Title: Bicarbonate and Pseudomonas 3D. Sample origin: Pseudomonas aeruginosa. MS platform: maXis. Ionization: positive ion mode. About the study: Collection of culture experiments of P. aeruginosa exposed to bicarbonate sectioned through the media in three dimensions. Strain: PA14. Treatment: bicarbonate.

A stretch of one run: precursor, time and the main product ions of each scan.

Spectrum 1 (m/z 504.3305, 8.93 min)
148.1111[11]
173.1047[11]
208.1384[19]
213.1123[11]
254.1381[13]
282.2811[12]
309.0646[12]
335.2067[17]
443.9686[13]
504.3308[100]

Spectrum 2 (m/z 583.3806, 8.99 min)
187.0556[15]
239.1591[13]
267.1967[14]
325.2156[13]
385.2206[20]
397.3605[14]
398.3693[15]
421.2516[14]
437.3233[51]
583.3826[100]

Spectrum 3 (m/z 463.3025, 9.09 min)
109.1040[11]
121.1000[11]
125.0739[14]
191.1036[13]
322.3506[14]
351.1770[23]
352.1848[15]
461.3139[13]
461.3443[13]
463.3016[100]

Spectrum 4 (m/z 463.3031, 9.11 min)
91.0539[11]
105.0743[11]
137.1035[12]
149.0682[11]
225.0446[11]
231.2052[11]
351.1768[20]
352.1925[22]
461.4113[17]
463.3045[100]

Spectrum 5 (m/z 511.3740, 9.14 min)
202.1237[31]
203.1278[19]
220.1313[28]
230.1177[20]
248.1278[100]
249.1263[21]
257.2473[39]
266.1397[36]
508.5419[32]
509.5472[40]

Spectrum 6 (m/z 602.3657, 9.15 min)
150.1330[12]
220.1423[23]
274.1533[21]
292.1553[34]
293.1733[18]
310.1590[16]
430.2213[14]
491.2396[13]
542.3481[39]
602.3658[100]

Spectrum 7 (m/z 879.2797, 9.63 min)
116.0527[4]
288.0342[7]
470.8074[4]
471.1049[100]
472.1085[22]
473.1022[62]
473.3599[6]
474.1092[9]
475.1015[5]
665.2072[4]

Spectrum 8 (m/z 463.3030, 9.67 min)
121.0651[21]
125.0718[21]
135.1161[23]
137.0640[23]
252.0793[22]
351.1749[26]
407.2367[22]
415.3578[21]
416.3745[20]
463.3043[100]

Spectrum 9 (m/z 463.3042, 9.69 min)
85.1036[11]
107.0847[11]
161.1394[10]
178.1147[11]
202.0414[13]
323.9838[11]
325.1405[12]
351.1785[16]
371.3419[14]
463.3015[100]

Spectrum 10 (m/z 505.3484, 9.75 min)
102.0942[28]
110.0735[28]
124.0852[54]
124.1109[32]
149.1021[29]
256.2645[28]
281.1232[29]
393.2255[45]
463.3722[33]
505.3432[100]

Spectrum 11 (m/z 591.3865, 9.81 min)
252.2661[12]
288.1893[10]
295.1963[9]
335.2137[10]
478.2810[9]
479.2645[27]
480.2582[10]
588.4149[11]
589.5114[12]
591.3860[100]

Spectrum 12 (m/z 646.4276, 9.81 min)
223.0891[15]
234.1424[18]
264.2661[19]
283.1180[20]
302.1413[16]
341.2344[16]
584.3990[28]
589.3671[22]
644.4133[67]
646.4268[100]

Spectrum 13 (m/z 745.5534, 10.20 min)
184.0734[62]
265.2507[14]
266.2626[10]
308.2976[10]
578.5233[13]
579.5229[10]
601.5087[11]
603.5308[100]
604.5392[39]
605.5479[38]

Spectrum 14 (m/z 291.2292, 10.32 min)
82.0579[18]
124.0827[25]
147.0686[20]
175.0627[82]
176.0666[49]
177.0719[38]
190.1046[18]
191.0924[18]
204.1000[18]
289.1993[100]

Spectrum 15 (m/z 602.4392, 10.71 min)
179.0704[24]
207.0639[37]
225.0759[81]
281.1371[17]
433.2527[21]
488.2965[15]
490.3165[20]
545.3815[20]
600.4210[19]
602.4373[100]

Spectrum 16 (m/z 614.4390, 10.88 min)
83.0839[5]
101.0712[5]
150.0746[5]
206.1546[4]
260.1663[6]
261.1707[4]
279.1637[4]
390.1877[11]
502.3134[20]
614.4381[100]

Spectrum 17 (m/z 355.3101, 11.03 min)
79.0571[8]
158.0848[23]
160.0998[8]
165.1432[7]
171.0898[9]
172.0941[7]
231.1175[7]
308.3415[8]
353.3634[11]
355.3102[100]

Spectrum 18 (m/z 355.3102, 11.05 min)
105.0559[5]
158.0837[19]
159.0932[7]
171.0902[10]
172.0915[5]
238.1171[5]
247.2049[5]
257.2274[5]
284.2984[6]
355.3121[100]

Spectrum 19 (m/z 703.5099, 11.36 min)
184.0719[53]
304.1463[22]
328.1906[21]
479.2610[32]
563.5046[63]
564.5009[22]
591.3752[21]
596.4214[20]
701.5021[60]
703.5097[100]

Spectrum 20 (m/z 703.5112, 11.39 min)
123.0789[13]
165.1636[13]
375.2514[22]
433.0129[14]
479.2663[21]
563.5011[43]
563.5443[20]
591.3757[52]
701.5119[27]
703.5106[100]

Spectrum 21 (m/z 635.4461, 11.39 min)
264.2720[43]
301.1688[19]
313.2755[16]
353.2652[21]
521.3137[21]
571.8489[14]
595.5961[16]
633.4355[34]
633.4933[31]
635.4465[100]

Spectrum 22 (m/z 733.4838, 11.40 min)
115.0780[20]
184.0699[35]
238.1477[14]
269.1127[14]
383.2722[14]
427.1674[16]
561.3284[20]
589.5174[22]
591.5359[17]
733.4869[100]

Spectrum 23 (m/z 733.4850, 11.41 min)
133.0858[12]
184.0765[21]
195.1756[10]
237.0785[15]
264.2761[15]
462.7167[11]
589.5120[20]
590.5231[21]
673.4644[19]
733.4879[100]

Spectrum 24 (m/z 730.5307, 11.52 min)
97.1034[40]
184.0712[61]
189.0901[50]
205.0816[45]
264.2695[100]
279.0866[62]
297.0999[66]
353.1564[52]
589.5193[76]
730.5314[58]

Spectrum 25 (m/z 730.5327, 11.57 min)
233.0806[61]
279.0815[79]
279.1468[40]
280.2571[46]
297.0992[94]
353.1566[55]
589.5178[64]
590.5228[77]
727.4824[41]
730.5308[100]

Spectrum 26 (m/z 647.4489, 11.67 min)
172.1150[5]
193.0460[6]
252.2687[5]
253.2769[4]
264.2678[9]
282.2806[6]
423.1933[6]
535.3226[11]
536.3235[9]
647.4487[100]

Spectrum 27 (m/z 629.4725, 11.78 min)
134.0230[18]
195.0635[27]
213.0773[25]
214.0768[18]
305.1734[18]
369.3184[18]
420.1181[19]
563.7781[18]
627.5216[18]
629.4702[100]

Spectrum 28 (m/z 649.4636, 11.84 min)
202.1177[14]
213.0771[25]
264.2684[37]
282.2775[27]
537.3313[18]
590.4424[14]
630.6292[15]
646.4814[15]
647.4514[94]
649.4631[100]

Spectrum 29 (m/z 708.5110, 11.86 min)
495.2688[43]
496.2668[15]
551.3289[89]
552.3246[31]
607.3911[100]
608.3932[40]
609.3964[15]
663.4527[97]
664.4567[41]
665.4619[15]

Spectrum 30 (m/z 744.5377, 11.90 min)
159.0794[25]
205.0866[25]
233.0807[52]
251.0919[100]
252.0973[25]
269.1030[88]
605.5508[33]
685.4460[35]
742.5194[47]
744.5332[89]

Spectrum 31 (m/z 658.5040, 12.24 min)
207.0642[22]
225.0765[100]
226.0823[21]
243.0868[20]
546.3784[12]
549.3411[9]
550.3362[9]
601.4408[36]
656.4946[15]
658.5015[62]

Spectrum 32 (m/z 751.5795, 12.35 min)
274.1383[22]
292.1436[26]
302.1348[26]
320.1492[100]
320.2130[17]
321.1524[33]
375.3440[17]
432.2772[20]
747.2362[17]
749.5233[16]

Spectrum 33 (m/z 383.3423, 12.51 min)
85.0687[5]
158.0867[11]
171.0955[12]
198.1862[5]
255.1053[6]
255.1275[6]
297.0983[5]
299.9489[5]
369.4290[5]
383.3411[100]

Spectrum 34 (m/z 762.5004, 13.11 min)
87.0509[8]
164.0119[11]
184.0741[28]
185.0462[8]
415.2273[8]
480.2471[10]
506.2657[14]
577.5162[10]
578.5156[9]
762.5020[100]

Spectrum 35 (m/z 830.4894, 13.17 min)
184.0734[100]
185.0741[20]
352.8976[9]
513.8259[8]
573.0331[8]
577.5148[12]
762.4989[66]
762.5876[11]
763.5051[20]
764.5085[9]

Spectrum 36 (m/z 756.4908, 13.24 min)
123.1208[10]
179.9790[18]
184.0732[100]
247.1548[11]
359.0799[10]
370.8707[12]
380.8245[10]
446.8507[9]
549.8939[10]
620.5443[10]

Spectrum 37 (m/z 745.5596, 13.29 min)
120.9673[16]
140.0658[14]
164.0084[39]
184.0760[33]
265.2514[18]
556.0682[16]
577.5164[15]
603.5352[100]
604.5380[20]
605.5513[23]

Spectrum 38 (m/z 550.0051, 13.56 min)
115.9591[100]
133.9697[30]
347.3606[15]
375.2203[17]
382.3113[20]
394.7826[19]
416.7632[15]
441.5002[16]
453.9508[22]
523.9482[17]

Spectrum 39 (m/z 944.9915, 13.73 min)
169.1519[51]
204.0862[54]
332.9897[53]
639.9449[98]
728.5951[68]
748.4739[53]
792.0688[73]
825.7562[69]
849.9557[60]
944.9978[100]
